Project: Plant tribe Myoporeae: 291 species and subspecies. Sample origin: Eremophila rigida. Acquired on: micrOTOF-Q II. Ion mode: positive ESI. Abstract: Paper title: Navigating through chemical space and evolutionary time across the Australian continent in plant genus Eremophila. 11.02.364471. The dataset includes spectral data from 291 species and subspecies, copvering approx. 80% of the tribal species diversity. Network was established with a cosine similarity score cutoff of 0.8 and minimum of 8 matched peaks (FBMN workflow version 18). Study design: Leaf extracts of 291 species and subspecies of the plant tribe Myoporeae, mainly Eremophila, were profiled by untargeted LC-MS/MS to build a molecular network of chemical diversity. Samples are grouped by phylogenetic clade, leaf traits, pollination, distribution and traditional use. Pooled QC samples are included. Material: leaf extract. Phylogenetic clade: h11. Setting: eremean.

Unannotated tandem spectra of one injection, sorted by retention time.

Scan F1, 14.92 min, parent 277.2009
mz, Relative intensity
67.054, 30.4
69.069, 17.8
71.045, 4.0
77.033, 4.2
79.055, 50.7
80.057, 4.7
81.069, 22.3
83.046, 4.9
83.084, 4.0
85.069, 5.1
91.053, 26.4
92.070, 4.1
93.070, 100.0
94.073, 5.8
95.053, 5.0
95.086, 13.8
95.098, 15.1
96.091, 7.3
105.071, 12.4
107.085, 47.3
108.087, 5.2
109.067, 4.6
109.100, 7.8
110.104, 4.4
119.090, 8.0
121.100, 35.2
122.107, 9.3
133.098, 6.2
135.117, 15.9
145.093, 10.2
235.153, 4.4

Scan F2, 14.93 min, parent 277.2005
mz, Relative intensity
67.060, 11.0
69.073, 8.0
77.038, 14.5
78.042, 4.5
79.054, 57.1
80.057, 6.2
81.069, 21.7
83.085, 8.9
91.053, 20.7
93.070, 100.0
94.073, 7.5
95.085, 22.9
98.098, 4.6
105.071, 14.5
106.074, 6.1
107.086, 32.4
108.089, 4.2
109.064, 4.2
109.102, 6.8
117.068, 5.0
119.084, 14.3
121.102, 34.4
124.121, 4.1
131.086, 6.5
133.105, 15.2
135.115, 26.5
147.115, 5.7
159.111, 8.1
161.127, 6.3
175.112, 4.2

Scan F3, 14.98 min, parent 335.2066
mz, Relative intensity
69.070, 6.3
79.058, 6.7
81.067, 18.5
83.083, 6.4
93.070, 13.0
95.083, 24.9
97.105, 6.4
105.073, 9.4
107.085, 6.9
109.102, 19.6
115.078, 11.3
121.099, 18.8
131.084, 7.5
133.106, 10.5
135.118, 8.3
143.078, 6.1
145.101, 9.9
149.134, 8.9
159.118, 22.1
161.128, 10.8
163.144, 5.9
173.127, 11.2
174.137, 6.7
177.129, 8.8
185.140, 10.9
195.137, 6.4
201.156, 6.2
215.179, 41.0
219.145, 9.9
243.173, 79.8
244.178, 17.9
271.200, 12.9
273.121, 6.7
287.239, 8.9
289.214, 100.0
290.224, 24.0

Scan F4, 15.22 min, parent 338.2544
mz, Relative intensity
81.070, 6.6
83.084, 5.0
95.084, 9.8
105.074, 7.6
107.089, 5.6
109.099, 7.5
121.102, 6.7
131.090, 5.3
133.102, 14.0
135.117, 13.0
145.111, 5.7
147.119, 5.7
159.116, 56.4
160.124, 12.1
209.156, 5.3
229.193, 35.6
229.241, 8.9
230.201, 6.3
257.224, 6.4
258.230, 6.0
275.238, 100.0
275.325, 5.3
276.237, 14.3
276.284, 5.4
277.253, 5.0
303.234, 8.1
303.314, 5.6
304.268, 5.4

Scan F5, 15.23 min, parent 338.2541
mz, Relative intensity
47.035, 5.0
69.074, 4.8
71.050, 5.5
81.069, 4.8
83.087, 7.5
85.061, 5.0
91.051, 5.6
95.092, 6.6
99.081, 6.2
133.102, 18.3
135.117, 14.9
145.106, 6.3
149.127, 5.9
159.115, 69.0
161.131, 7.5
173.136, 6.8
177.123, 6.1
188.145, 7.1
197.101, 5.1
203.229, 6.0
209.143, 6.5
229.194, 33.7
230.196, 8.9
257.223, 5.5
274.231, 4.8
275.238, 100.0
276.241, 33.8
303.239, 10.7
304.230, 6.4
305.225, 7.0

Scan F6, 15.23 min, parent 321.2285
mz, Relative intensity
81.068, 14.3
85.065, 7.5
91.056, 6.0
93.071, 5.7
95.084, 20.3
105.070, 12.2
107.085, 5.8
109.103, 8.0
119.085, 5.1
121.103, 7.4
123.119, 4.3
133.101, 42.8
134.108, 5.1
135.115, 25.5
145.101, 6.4
147.121, 12.3
148.127, 4.8
159.117, 100.0
160.122, 15.7
161.133, 12.2
163.108, 6.3
163.147, 11.8
173.137, 13.2
175.144, 5.9
187.150, 15.1
195.139, 4.7
207.146, 4.5
215.180, 6.2
229.199, 38.7
230.198, 5.8
257.225, 8.5
275.236, 81.1
276.235, 16.5
277.244, 5.7
285.225, 6.8
303.244, 8.6

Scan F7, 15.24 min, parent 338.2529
mz, Relative intensity
81.072, 12.8
91.052, 4.2
95.086, 10.4
107.088, 6.1
109.095, 4.1
121.097, 5.2
133.100, 9.7
135.117, 8.2
135.153, 7.3
145.104, 6.2
147.123, 6.9
159.117, 45.0
160.123, 7.6
160.210, 4.3
161.130, 4.5
163.149, 5.5
175.162, 6.8
187.150, 4.9
189.154, 5.9
229.193, 42.8
230.195, 7.2
230.241, 4.1
257.220, 5.1
258.226, 4.4
275.236, 100.0
276.240, 15.3
285.223, 4.5
303.225, 10.6
304.235, 4.2

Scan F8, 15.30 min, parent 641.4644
mz, Relative intensity
133.101, 12.2
134.104, 4.7
207.141, 7.3
275.234, 29.2
276.237, 5.1
303.231, 100.0
304.232, 21.2
312.217, 4.6
321.240, 29.0
322.243, 15.4

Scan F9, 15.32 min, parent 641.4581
mz, Relative intensity
133.101, 13.9
275.236, 24.7
276.246, 8.1
277.232, 5.4
285.237, 5.7
291.226, 10.4
303.234, 100.0
303.346, 5.1
304.237, 34.3
305.219, 5.0
321.237, 40.3
322.242, 6.2

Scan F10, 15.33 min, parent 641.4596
mz, Relative intensity
133.102, 4.9
275.235, 11.4
291.231, 4.6
303.230, 100.0
304.236, 20.9
321.242, 23.5
322.242, 8.0

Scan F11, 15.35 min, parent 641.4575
mz, Relative intensity
133.100, 7.5
285.219, 4.1
303.232, 100.0
304.236, 21.3
321.240, 27.5
322.245, 6.7

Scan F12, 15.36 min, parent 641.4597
mz, Relative intensity
133.101, 4.9
291.231, 4.1
303.232, 100.0
304.235, 21.8
321.242, 22.0
322.243, 5.9

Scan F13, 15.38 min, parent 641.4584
mz, Relative intensity
133.103, 4.2
275.239, 5.1
303.231, 100.0
304.235, 21.8
321.243, 25.3
322.245, 7.0

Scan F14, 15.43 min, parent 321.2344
mz, Relative intensity
81.070, 20.6
83.086, 10.4
91.055, 9.6
93.070, 16.4
95.085, 28.6
99.083, 6.3
105.072, 13.8
107.085, 14.2
109.103, 14.0
119.085, 16.1
121.101, 11.9
123.119, 10.9
133.101, 73.5
135.117, 22.3
145.099, 11.7
147.116, 15.7
149.139, 8.4
159.117, 100.0
160.121, 11.8
161.133, 13.5
163.149, 6.8
173.135, 15.4
175.147, 8.5
187.150, 14.4
189.158, 6.3
195.137, 10.9
201.166, 5.6
207.138, 10.4
229.194, 48.2
230.200, 8.0
257.225, 9.8
275.237, 83.8
276.243, 17.2
285.217, 6.7
303.235, 29.1
304.228, 5.7

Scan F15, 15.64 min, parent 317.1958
mz, Relative intensity
69.069, 12.1
71.049, 12.5
93.069, 8.0
99.080, 27.0
109.099, 6.2
127.108, 7.9
131.080, 7.5
133.096, 6.1
135.088, 6.1
135.125, 9.0
137.060, 17.5
143.088, 6.9
147.050, 7.5
149.133, 6.5
151.079, 14.6
159.078, 14.5
159.115, 8.8
171.078, 20.9
172.111, 7.8
173.095, 7.5
176.082, 7.0
177.091, 60.8
178.090, 7.6
185.151, 6.9
189.087, 13.2
191.110, 27.7
201.135, 14.4
213.127, 100.0
214.127, 18.4
215.115, 8.3
219.135, 57.9
227.104, 6.3
231.138, 58.8
239.149, 6.3
243.198, 6.0
257.146, 7.6

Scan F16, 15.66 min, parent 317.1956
mz, Relative intensity
69.072, 7.1
71.047, 12.0
95.083, 7.8
99.080, 26.2
105.070, 7.4
113.093, 7.2
123.109, 6.7
127.110, 9.3
131.088, 6.6
137.061, 8.9
151.075, 36.3
159.083, 22.9
160.076, 6.5
163.075, 10.2
171.083, 12.6
172.081, 5.7
175.072, 10.9
177.091, 71.9
178.098, 13.3
185.093, 5.5
185.125, 7.7
189.089, 18.3
191.107, 19.8
198.097, 7.1
201.095, 6.3
201.124, 13.3
202.102, 5.9
213.126, 100.0
214.133, 16.7
215.116, 6.5
219.138, 62.3
220.143, 10.9
225.126, 6.1
231.137, 95.9
232.141, 26.8
243.133, 7.2

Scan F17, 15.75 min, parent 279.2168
mz, Relative intensity
67.053, 51.3
69.036, 4.8
71.049, 4.9
79.053, 12.9
81.071, 100.0
82.071, 4.9
83.083, 6.3
93.072, 7.3
95.085, 68.3
96.091, 4.1
105.070, 9.2
107.085, 10.4
109.100, 29.9
121.100, 8.8
123.119, 8.3
147.077, 4.4

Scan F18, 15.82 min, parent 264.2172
mz, Relative intensity
60.046, 13.2
79.053, 6.4
81.069, 31.0
91.053, 4.9
93.071, 12.7
95.083, 8.1
105.072, 7.5
107.087, 16.0
109.098, 16.6
111.116, 4.6
121.101, 100.0
122.101, 8.8
135.121, 11.5
149.134, 33.4
203.177, 4.5
205.196, 12.3

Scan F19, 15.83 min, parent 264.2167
mz, Relative intensity
60.046, 9.5
69.072, 7.9
81.070, 27.1
82.075, 4.6
93.070, 18.0
95.083, 13.0
105.068, 4.9
107.085, 18.5
109.101, 10.2
121.100, 100.0
122.105, 6.9
123.116, 6.6
135.115, 6.2
149.133, 24.9
205.197, 7.6

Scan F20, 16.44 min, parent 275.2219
mz, Relative intensity
69.068, 7.9
79.055, 4.8
81.068, 29.4
83.092, 7.6
91.053, 12.4
93.073, 12.4
95.084, 24.5
99.076, 4.9
105.071, 10.8
107.084, 14.1
109.104, 10.9
119.087, 13.6
121.101, 19.7
123.117, 5.1
129.046, 4.7
133.100, 14.0
135.115, 8.7
145.101, 17.0
147.116, 10.9
149.129, 11.5
159.118, 100.0
160.120, 14.2
161.133, 8.1
163.153, 5.3
173.140, 10.6
177.154, 6.2
187.154, 8.7
203.177, 7.5
229.187, 10.0

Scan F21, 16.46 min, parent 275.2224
mz, Relative intensity
67.055, 6.3
69.070, 4.2
79.054, 9.2
81.032, 4.8
81.071, 12.1
91.054, 6.6
93.073, 7.9
95.088, 11.0
105.070, 8.3
107.088, 5.5
108.084, 4.1
109.101, 7.8
119.085, 7.9
121.105, 7.9
131.085, 5.8
133.101, 9.1
135.125, 6.8
144.089, 4.9
145.102, 6.5
147.118, 4.1
149.126, 5.0
159.116, 100.0
160.122, 14.2
161.131, 10.4
163.148, 8.0
173.129, 7.0
175.147, 4.4
187.150, 5.9
189.161, 4.4
203.181, 5.4

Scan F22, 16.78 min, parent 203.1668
mz, Relative intensity
67.054, 4.9
69.069, 14.2
77.040, 6.5
79.054, 29.6
81.070, 69.4
91.054, 16.0
93.070, 93.5
95.085, 26.7
105.070, 23.1
107.085, 27.0
109.102, 9.9
119.083, 11.5
121.101, 100.0
123.116, 6.8
135.117, 7.2
147.116, 5.9
149.133, 8.9

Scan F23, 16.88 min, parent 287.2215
mz, Relative intensity
67.054, 20.7
81.069, 56.9
93.070, 35.2
95.084, 54.5
105.072, 45.6
107.084, 49.1
109.101, 59.0
111.081, 40.4
119.086, 43.3
121.100, 36.8
123.115, 27.1
125.095, 25.5
133.100, 37.9
135.115, 20.3
137.099, 13.1
145.100, 24.3
147.117, 42.8
149.133, 23.3
159.117, 41.8
161.131, 46.7
163.154, 16.4
171.120, 15.1
173.133, 44.0
175.149, 33.9
177.127, 16.3
187.150, 20.9
189.165, 64.1
199.148, 34.1
203.176, 16.5
213.164, 59.6
214.168, 16.3
215.182, 17.7
227.179, 37.6
229.195, 52.2
269.226, 100.0
270.226, 19.7

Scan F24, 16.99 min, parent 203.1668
mz, Relative intensity
67.053, 11.5
69.071, 7.5
79.053, 19.3
81.070, 49.7
91.055, 11.8
93.071, 63.0
95.086, 20.2
105.069, 17.9
106.075, 4.6
107.086, 22.0
109.103, 15.4
119.086, 7.9
121.102, 100.0
123.117, 5.2
135.116, 4.1
147.118, 7.2
149.133, 5.9

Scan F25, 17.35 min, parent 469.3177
mz, Relative intensity
95.085, 32.2
171.138, 31.0
177.133, 43.3
189.164, 39.8
201.121, 31.6
217.160, 28.6
233.153, 45.6
253.146, 29.2
279.212, 34.5
407.368, 35.7
423.332, 100.0

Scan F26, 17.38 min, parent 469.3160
mz, Relative intensity
95.087, 15.7
121.099, 23.4
158.107, 17.6
163.155, 16.8
173.136, 15.4
175.146, 16.5
177.139, 24.8
179.101, 13.8
187.148, 16.0
189.167, 49.3
193.157, 25.1
205.154, 27.0
207.176, 13.5
217.157, 33.6
218.158, 16.3
222.151, 14.6
233.153, 48.2
234.157, 23.4
235.160, 35.3
271.200, 15.7
271.244, 15.7
393.443, 14.9
405.312, 30.6
405.448, 13.5
407.367, 13.8
409.327, 19.6
423.321, 100.0
424.329, 21.8
425.338, 14.6
451.319, 18.5

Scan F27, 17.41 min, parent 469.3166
mz, Relative intensity
81.073, 11.1
111.078, 13.6
123.116, 11.6
151.075, 13.8
172.026, 12.5
175.142, 13.1
177.133, 13.4
189.168, 56.1
190.176, 13.4
191.148, 17.1
192.140, 11.8
205.153, 17.1
207.172, 30.3
217.154, 31.2
233.154, 22.3
234.156, 15.8
235.179, 17.8
245.186, 12.7
253.192, 18.7
254.190, 12.5
271.199, 15.4
279.239, 13.8
289.250, 10.9
299.262, 12.2
303.173, 11.1
317.206, 21.2
326.157, 12.5
331.221, 12.5
405.317, 15.8
423.318, 100.0
424.334, 24.5
435.332, 12.9
451.306, 14.3

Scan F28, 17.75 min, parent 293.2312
mz, Relative intensity
67.054, 20.5
69.071, 19.4
81.069, 87.9
82.074, 15.1
83.085, 16.7
91.052, 13.1
93.071, 55.3
95.086, 92.2
96.088, 14.6
97.100, 21.3
105.068, 19.7
107.087, 67.0
108.090, 10.6
109.101, 100.0
110.106, 12.5
113.095, 10.4
121.100, 49.4
123.117, 22.0
124.119, 15.6
133.099, 15.7
135.116, 44.2
136.121, 14.1
137.129, 16.3
147.119, 12.5
149.133, 40.8
150.135, 16.0
161.135, 21.3
163.150, 47.7
164.151, 14.3
175.147, 11.0
177.163, 18.8
178.167, 11.3
191.178, 11.3
203.172, 11.0
217.200, 17.4
275.240, 12.9

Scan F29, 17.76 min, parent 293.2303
mz, Relative intensity
67.053, 22.4
69.069, 12.7
70.074, 9.8
79.055, 14.6
81.069, 60.6
83.085, 10.5
85.062, 12.4
93.070, 62.1
94.072, 8.9
95.085, 100.0
96.088, 21.6
97.100, 25.9
105.070, 17.1
107.086, 73.6
108.089, 14.7
109.101, 88.5
119.085, 21.8
121.101, 46.3
122.103, 9.5
123.117, 44.7
124.120, 16.7
133.105, 12.0
135.118, 62.6
136.121, 13.5
137.136, 11.4
147.118, 22.6
149.133, 38.1
150.138, 13.2
161.132, 10.6
163.148, 34.9
164.153, 13.4
175.148, 15.2
177.162, 25.1
203.180, 15.9
217.193, 21.4
218.190, 11.5

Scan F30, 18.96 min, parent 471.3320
mz, Relative intensity
95.086, 5.6
97.123, 4.8
123.113, 7.1
137.102, 4.7
145.103, 5.0
148.116, 4.7
159.119, 5.1
161.134, 4.9
175.154, 6.0
187.143, 5.7
189.153, 5.5
201.163, 8.5
205.159, 15.5
219.175, 8.6
229.179, 5.6
231.171, 5.7
233.194, 4.9
247.167, 6.1
261.205, 5.6
269.233, 4.7
355.272, 6.6
407.336, 11.3
408.351, 10.2
425.338, 100.0
426.346, 22.0
427.348, 7.0

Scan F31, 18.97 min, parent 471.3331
mz, Relative intensity
135.114, 6.0
187.151, 8.0
189.161, 5.6
201.172, 6.7
205.156, 15.4
219.167, 7.4
231.163, 6.1
231.227, 7.5
247.170, 13.0
249.182, 6.8
269.244, 6.4
391.380, 6.0
407.327, 14.1
408.337, 7.3
425.341, 100.0
426.350, 18.1
453.331, 6.8
454.316, 5.2

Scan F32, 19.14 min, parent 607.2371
mz, Relative intensity
287.248, 100.0
589.455, 89.3

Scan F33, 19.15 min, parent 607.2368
mz, Relative intensity
501.417, 50.5
547.233, 100.0
551.470, 46.7
579.254, 65.4

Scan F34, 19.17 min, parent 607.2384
mz, Relative intensity
181.121, 81.1
205.162, 68.9
241.139, 71.6
372.171, 87.8
547.297, 67.6
580.234, 73.0
580.383, 100.0
589.437, 71.6

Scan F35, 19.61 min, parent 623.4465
mz, Relative intensity
149.097, 22.1
154.130, 6.4
171.150, 5.3
217.177, 5.1
248.848, 4.7
257.232, 5.2
277.214, 10.1
279.259, 6.1
287.241, 11.2
301.221, 11.4
458.430, 5.1
563.398, 5.6
587.440, 5.3
605.458, 100.0
606.457, 49.5
607.464, 14.5

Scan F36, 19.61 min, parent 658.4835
mz, Relative intensity
89.086, 7.5
168.189, 5.6
399.230, 4.3
561.428, 4.3
605.452, 100.0
606.451, 55.8
607.453, 14.7
623.473, 6.4

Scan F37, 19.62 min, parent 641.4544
mz, Relative intensity
121.112, 5.9
149.101, 5.5
231.211, 6.3
269.270, 6.3
277.210, 5.5
287.245, 9.0
301.208, 9.8
458.366, 5.9
458.409, 5.6
605.458, 100.0
606.456, 58.1
607.464, 18.3

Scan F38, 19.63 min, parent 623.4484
mz, Relative intensity
149.098, 25.3
150.105, 4.4
153.126, 5.4
273.213, 5.7
287.231, 6.2
301.219, 10.2
457.383, 8.1
588.448, 4.5
605.462, 100.0
606.458, 46.4
607.458, 15.3

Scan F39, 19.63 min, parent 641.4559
mz, Relative intensity
150.100, 4.9
261.264, 5.4
277.208, 5.9
277.246, 5.7
287.239, 5.4
287.288, 5.3
297.045, 5.3
301.217, 10.2
302.210, 7.2
577.457, 4.9
605.451, 100.0
606.465, 44.2
607.468, 8.9

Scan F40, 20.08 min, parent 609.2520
mz, Relative intensity
149.094, 66.0
263.240, 100.0
264.261, 26.2
479.821, 29.9
591.252, 38.2
591.358, 49.2
591.493, 29.9
